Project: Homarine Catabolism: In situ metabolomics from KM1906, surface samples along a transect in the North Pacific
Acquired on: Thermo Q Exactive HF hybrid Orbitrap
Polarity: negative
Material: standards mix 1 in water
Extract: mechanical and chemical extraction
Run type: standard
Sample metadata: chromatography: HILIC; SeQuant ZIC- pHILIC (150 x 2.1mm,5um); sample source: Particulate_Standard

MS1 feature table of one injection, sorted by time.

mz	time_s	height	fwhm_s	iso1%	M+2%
135.960	557	6.4e4	5	-	-
309.995	557	6.1e4	7	-	-
198.955	557	5.8e4	5	-	-
212.241	558	1.8e5	8	-	-
94.931	558	1.7e5	7	-	-
212.017	558	1.4e5	86	-	-
196.903	558	1.1e5	41	-	-
136.051	558	9.3e4	19	-	-
189.077	558	8.1e4	59	-	-
61.969	558	8.1e4	8	-	-
336.327	559	8.3e4	28	-	-
87.008	559	7.8e4	49	-	-
114.019	560	8.6e4	9	-	-
165.040	560	6.2e4	9	-	-
137.940	561	2.4e5	169	-	-
473.283	561	1.2e5	18	-	-
96.008	561	1.0e5	39	-	-
168.050	561	9.0e4	19	-	-
63.961	561	6.5e4	51	-	-
316.981	562	2.2e5	28	-	-
405.097	562	1.4e5	15	-	-
423.095	563	1.4e5	23	-	-
212.132	563	1.1e5	79	-	-
206.163	563	6.6e4	35	-	-
109.941	563	5.7e4	9	-	-
61.036	565	6.1e4	6	-	-
175.009	565	5.1e4	5	-	-
385.110	566	2.2e5	20	-	-
68.013	566	1.6e5	7	-	-
163.062	566	1.1e5	25	-	-
187.061	566	9.6e4	16	-	-
136.051	566	9.1e4	8	-	-
147.029	566	6.9e4	9	-	-
405.083	566	6.2e4	8	-	-
350.861	567	1.1e5	77	-	-
294.889	567	7.3e4	18	-	-
180.958	567	7.0e4	26	-	-
61.027	567	6.3e4	25	-	-
107.024	568	1.1e5	11	-	-
445.077	568	6.4e4	5	-	-
66.009	568	4.9e4	7	-	-
61.018	569	2.5e5	4	-	-
212.241	569	1.6e5	7	-	-
94.931	569	1.5e5	5	-	-
134.046	569	1.3e5	25	-	-
95.028	569	1.1e5	5	-	-
61.969	569	8.5e4	5	-	-
72.992	569	7.6e4	9	-	-
132.056	571	2.9e5	4	-	-
91.029	571	2.3e5	25	-	-
105.045	571	1.3e5	18	-	-
171.066	571	1.0e5	72	-	-
281.249	571	8.5e4	11	-	-
215.083	571	7.9e4	6	-	-
192.911	571	1.3e5	46	-	-
148.051	571	1.2e5	13	-	-
80.011	571	1.1e5	44	-	-
242.104	571	6.9e4	10	-	-
71.013	571	6.2e4	20	-	-
312.899	572	1.1e5	72	-	-
258.921	572	1.0e5	42	-	-
117.928	573	2.0e5	164	-	-
350.861	573	9.0e4	57	-	-
123.995	573	5.8e4	7	-	-
209.934	573	5.6e4	21	-	-
95.983	574	6.7e4	7	-	-
159.011	574	6.4e4	7	-	-
292.016	575	2.1e5	25	-	-
198.954	575	3.6e4	5	-	-
74.024	576	8.8e4	41	-	-
180.958	576	7.6e4	7	-	-
120.056	576	6.1e4	6	-	-
227.074	578	1.2e5	31	-	-
190.974	578	7.0e4	11	-	-
94.963	578	5.0e4	6	-	-
96.984	579	2.6e5	208	-	-
61.001	579	2.3e5	65	-	-
143.071	579	4.7e4	8	-	-
94.930	580	8.5e4	5	-	-
95.028	581	8.9e4	5	-	-
158.030	581	6.7e4	15	-	-
99.925	581	6.4e4	15	-	-
124.041	581	5.8e4	5	-	-
311.902	581	1.3e5	29	-	-
118.926	582	6.3e4	21	-	-
129.055	583	8.4e4	34	-	-
94.997	583	4.4e4	13	-	-
151.039	584	6.2e4	7	-	-
189.077	585	1.2e5	31	-	-
132.056	586	2.9e5	5	-	-
65.013	586	1.4e5	5	-	-
136.051	586	1.1e5	9	-	-
114.019	586	8.7e4	7	-	-
124.039	586	4.9e4	5	-	-
211.912	587	2.4e5	5	-	-
222.098	587	1.9e5	14	-	-
212.017	587	1.2e5	10	-	-
94.931	587	9.1e4	6	-	-
72.992	587	6.6e4	9	-	-
156.951	587	5.7e4	19	-	-
101.023	588	2.3e5	20	-	-
212.235	588	1.7e5	6	-	-
95.028	588	5.8e4	5	-	-
61.037	588	4.7e4	11	-	-
61.017	589	1.8e5	12	-	-
100.039	589	4.2e4	8	-	-
97.003	590	2.0e5	23	-	-
206.103	590	9.8e4	13	-	-
336.899	590	8.5e4	33	-	-
158.030	590	6.3e4	5	-	-
96.969	590	5.8e4	11	-	-
269.942	590	4.9e4	15	-	-
163.062	591	1.2e5	16	-	-
187.061	591	1.1e5	12	-	-
133.051	591	9.5e4	9	-	-
61.036	591	7.1e4	16	-	-
91.029	591	2.5e5	10	-	-
281.249	591	7.0e4	11	-	-
179.006	591	5.5e4	9	-	-
197.016	592	8.9e4	15	-	-
114.030	593	1.2e5	15	-	-
164.035	595	6.5e4	24	-	-
156.943	596	2.6e5	189	-	-
179.018	596	4.9e4	10	-	-
158.039	597	8.0e4	21	-	-
336.327	597	7.9e4	27	-	-
136.936	598	1.2e5	67	-	-
255.007	598	5.9e4	7	-	-
146.024	598	5.7e4	11	-	-
95.983	599	6.9e4	15	-	-
168.049	599	7.6e4	22	-	-
339.200	599	6.4e4	27	-	-
143.019	599	6.1e4	14	-	-
91.029	600	3.1e5	4	-	-
145.051	600	2.8e5	6	-	-
120.056	600	2.1e5	4	-	-
123.055	600	1.8e5	8	-	-
105.045	600	1.7e5	6	-	-
171.067	600	1.6e5	4	-	-
148.051	600	1.6e5	4	-	-
121.051	600	1.5e5	17	-	-
175.061	600	1.1e5	58	-	-
234.921	601	1.5e5	102	-	-
258.921	601	6.5e4	5	-	-
63.961	601	4.8e4	7	-	-
424.059	602	1.0e5	21	-	-
251.097	602	6.4e4	9	-	-
174.961	603	1.5e5	61	-	-
190.974	603	5.5e4	8	-	-
112.998	604	7.0e4	6	-	-
98.024	605	2.2e5	29	-	-
71.013	605	9.4e4	83	-	-
272.063	605	7.3e4	8	-	-
212.236	606	2.2e5	21	-	-
95.028	606	8.8e4	18	-	-
123.901	606	8.0e4	95	-	-
233.924	607	2.4e5	73	-	-
94.930	607	6.7e4	10	-	-
100.039	608	1.4e5	16	-	-
227.068	608	1.2e5	26	-	-
115.003	609	1.1e5	21	-	-
112.039	609	5.8e4	6	-	-
86.024	610	1.3e5	11	-	-
82.040	610	1.2e5	9	-	-
293.891	610	1.2e5	41	-	-
87.008	610	8.0e4	16	-	-
283.630	610	4.9e4	17	-	-
68.013	611	1.6e5	8	-	-
339.904	611	7.4e4	8	-	-
137.035	611	6.7e4	24	-	-
157.051	611	5.9e4	4	-	-
265.148	612	6.3e4	8	-	-
168.050	612	6.3e4	12	-	-
156.951	613	6.4e4	10	-	-
150.066	613	6.4e4	14	-	-
240.049	614	1.4e5	26	-	-
165.040	614	8.9e4	29	-	-
82.029	615	1.5e5	12	-	-
370.869	615	1.2e5	47	-	-
133.051	615	6.8e4	7	-	-
180.958	615	6.4e4	29	-	-
195.051	617	1.4e5	24	-	-
151.039	617	7.9e4	8	-	-
227.202	617	7.4e4	41	-	-
190.974	617	6.8e4	9	-	-
227.068	618	1.2e5	6	-	-
215.083	618	5.3e4	6	-	-
124.058	618	4.3e4	11	-	-
61.001	619	2.0e5	8	-	-
212.240	619	1.3e5	7	-	-
310.102	620	1.3e5	22	-	-
242.176	620	6.6e4	14	-	-
258.047	621	1.9e5	23	-	-
194.042	621	1.2e5	34	-	-
135.035	621	6.6e4	34	-	-
77.968	622	2.6e5	190	-	-
200.056	622	6.6e4	9	-	-
328.027	622	6.5e4	13	-	-
132.056	623	2.7e5	5	-	-
114.019	623	1.1e5	48	-	-
123.055	623	1.0e5	14	-	-
305.012	623	8.8e4	19	-	-
134.035	623	7.9e4	7	-	-
310.090	624	2.1e5	20	-	-
91.029	624	2.1e5	9	-	-
144.057	624	6.8e4	15	-	-
95.024	624	5.9e4	5	-	-
111.019	624	5.2e4	4	-	-
155.065	625	1.4e5	24	-	-
78.966	626	2.4e5	148	-	-
119.053	626	8.8e4	22	-	-
215.082	626	5.5e4	11	-	-
273.883	627	8.3e4	20	-	-
93.045	627	6.9e4	27	-	-
424.988	628	8.9e4	21	-	-
151.039	628	6.3e4	4	-	-
124.034	628	4.1e4	7	-	-
227.063	628	1.1e5	12	-	-
341.109	628	9.2e4	44	-	-
171.026	628	6.8e4	11	-	-
100.985	629	2.1e5	290	-	-
88.039	629	1.8e5	10	-	-
154.086	630	7.8e4	5	-	-
473.283	630	6.7e4	4	-	-
94.963	630	6.5e4	14	-	-
137.023	631	3.0e5	13	-	-
94.037	631	7.5e4	22	-	-
227.058	632	9.9e4	38	-	-
227.067	632	7.5e4	11	-	-
170.996	632	7.4e4	21	-	-
99.008	633	6.6e4	22	-	-
145.051	634	3.0e5	5	-	-
120.056	634	2.8e5	4	-	-
68.013	634	2.6e5	4	-	-
163.062	634	2.2e5	4	-	-
65.013	634	2.1e5	6	-	-
136.051	634	1.8e5	7	-	-
82.029	634	1.8e5	7	-	-
105.045	634	1.8e5	7	-	-
171.067	634	1.7e5	5	-	-
123.055	634	1.5e5	5	-	-
159.066	634	1.5e5	5	-	-
157.051	634	1.3e5	9	-	-
137.035	634	9.4e4	9	-	-
96.008	634	7.4e4	5	-	-
206.952	635	4.7e4	9	-	-
72.008	635	4.2e4	14	-	-
212.240	636	1.0e5	13	-	-
111.044	637	2.4e5	24	-	-
155.034	637	2.5e5	21	-	-
61.001	637	1.7e5	9	-	-
138.027	637	5.2e4	6	-	-
350.861	638	7.3e4	9	-	-
154.087	638	5.4e4	5	-	-
227.062	639	1.1e5	24	-	-
185.041	639	8.2e4	18	-	-
143.034	640	8.9e4	24	-	-
167.043	640	8.3e4	17	-	-
213.025	640	8.1e4	23	-	-
114.935	641	7.1e4	19	-	-
93.017	642	7.7e4	14	-	-
304.016	642	7.6e4	15	-	-
99.019	642	6.4e4	5	-	-
212.876	643	1.6e5	13	-	-
211.278	643	1.6e5	16	-	-
61.115	643	1.5e5	20	-	-
82.040	643	1.1e5	9	-	-
127.050	644	1.8e5	16	-	-
239.140	644	1.1e5	26	-	-
292.017	644	1.1e5	18	-	-
123.901	644	7.7e4	22	-	-
212.937	644	7.4e4	24	-	-
124.029	644	5.5e4	6	-	-
168.015	645	1.7e5	15	-	-
81.045	645	9.5e4	6	-	-
171.026	645	8.3e4	9	-	-
219.175	645	6.4e4	10	-	-
143.070	645	5.1e4	7	-	-
129.055	646	9.0e4	36	-	-
270.066	646	7.7e4	24	-	-
273.883	646	7.0e4	6	-	-
283.630	646	6.8e4	18	-	-
198.955	646	6.5e4	11	-	-
281.249	646	6.1e4	15	-	-
95.028	646	5.7e4	11	-	-
61.001	647	2.5e5	32	-	-
113.035	647	1.5e5	14	-	-
68.013	647	1.3e5	25	-	-
158.030	647	1.3e5	13	-	-
65.997	647	1.0e5	7	-	-
95.024	647	1.0e5	14	-	-
124.051	647	8.7e4	22	-	-
138.066	647	6.0e4	7	-	-
99.008	647	4.8e4	8	-	-
94.997	647	4.4e4	5	-	-
159.066	647	7.9e4	22	-	-
242.176	647	7.3e4	42	-	-
212.132	648	1.4e5	39	-	-
61.036	648	6.7e4	14	-	-
135.035	649	6.5e4	26	-	-
171.067	651	1.7e5	10	-	-
212.018	651	1.2e5	31	-	-
157.011	651	1.2e5	33	-	-
293.891	651	9.3e4	15	-	-
336.327	651	6.9e4	6	-	-
95.028	652	1.1e5	5	-	-
94.931	652	1.0e5	26	-	-
146.024	652	7.6e4	12	-	-
148.961	654	2.8e5	41	-	-
145.051	654	1.8e5	10	-	-
134.035	654	1.2e5	16	-	-
136.051	654	1.0e5	14	-	-
114.935	654	6.6e4	10	-	-
94.963	654	5.9e4	10	-	-
120.056	655	2.6e5	8	-	-
131.035	655	2.4e5	5	-	-
121.051	655	1.8e5	7	-	-
189.077	655	1.3e5	7	-	-
143.045	655	8.9e4	34	-	-
122.035	655	7.8e4	14	-	-
211.912	656	3.2e5	4	-	-
174.940	656	5.7e4	14	-	-
355.055	659	1.5e5	32	-	-
72.992	659	5.5e4	8	-	-
61.001	660	1.7e5	6	-	-
134.970	660	8.8e4	8	-	-
218.067	660	6.4e4	18	-	-
84.008	661	1.2e5	66	-	-
118.040	661	1.2e5	5	-	-
239.140	661	8.2e4	11	-	-
341.109	661	8.1e4	9	-	-
136.051	662	1.3e5	4	-	-
169.007	662	1.2e5	13	-	-
177.033	662	8.0e4	22	-	-
170.041	663	1.1e5	18	-	-
375.029	663	1.1e5	18	-	-
473.283	663	7.7e4	32	-	-
227.057	664	2.0e5	25	-	-
92.024	664	1.9e5	8	-	-
145.051	664	1.8e5	5	-	-
105.045	664	1.3e5	5	-	-
81.045	664	1.2e5	4	-	-
82.040	664	1.1e5	8	-	-
212.241	664	1.0e5	13	-	-
278.001	664	1.0e5	21	-	-
163.062	664	9.5e4	13	-	-
176.025	665	3.1e5	22	-	-
129.055	665	8.4e4	13	-	-
181.026	665	6.4e4	4	-	-
91.021	666	2.6e5	204	-	-
164.997	666	6.8e4	11	-	-
192.988	667	6.6e4	8	-	-
226.048	668	9.3e4	20	-	-
112.998	668	6.8e4	9	-	-
189.054	668	6.7e4	7	-	-
82.960	668	4.8e4	6	-	-
134.981	669	2.1e5	40	-	-
439.999	669	1.1e5	11	-	-
135.029	669	5.1e4	7	-	-
319.100	670	1.6e5	13	-	-
237.002	670	1.3e5	15	-	-
115.039	671	1.3e5	42	-	-
144.014	671	8.3e4	24	-	-
270.066	671	7.1e4	19	-	-
146.024	671	6.5e4	12	-	-
211.911	672	2.6e5	4	-	-
212.236	672	2.5e5	4	-	-
215.083	672	7.4e4	15	-	-
170.045	673	2.7e5	22	-	-
136.936	673	8.5e4	18	-	-
140.965	674	2.5e5	127	-	-
293.176	674	7.6e4	9	-	-
61.001	675	1.5e5	4	-	-
228.036	675	1.2e5	24	-	-
87.008	675	5.5e4	10	-	-
61.027	675	5.3e4	5	-	-
263.097	676	1.1e5	37	-	-
336.899	676	8.0e4	17	-	-
61.036	676	6.1e4	14	-	-
134.981	677	2.5e5	8	-	-
192.951	677	6.7e4	25	-	-
129.038	677	6.0e4	9	-	-
124.023	677	5.2e4	16	-	-
137.940	679	8.1e4	32	-	-
151.039	679	5.4e4	4	-	-
206.163	681	5.2e4	10	-	-
343.064	682	1.7e5	42	-	-
221.999	682	1.3e5	39	-	-
191.975	682	8.7e4	17	-	-
312.899	682	8.5e4	17	-	-
192.911	683	9.3e4	61	-	-
121.051	684	1.5e5	9	-	-
383.044	684	1.2e5	34	-	-
473.283	684	9.0e4	11	-	-
95.028	684	7.8e4	11	-	-
152.534	685	1.3e5	17	-	-
218.067	685	9.8e4	32	-	-
283.638	685	8.4e4	520	-	-
61.027	685	7.5e4	11	-	-
116.949	685	1.4e5	37	-	-
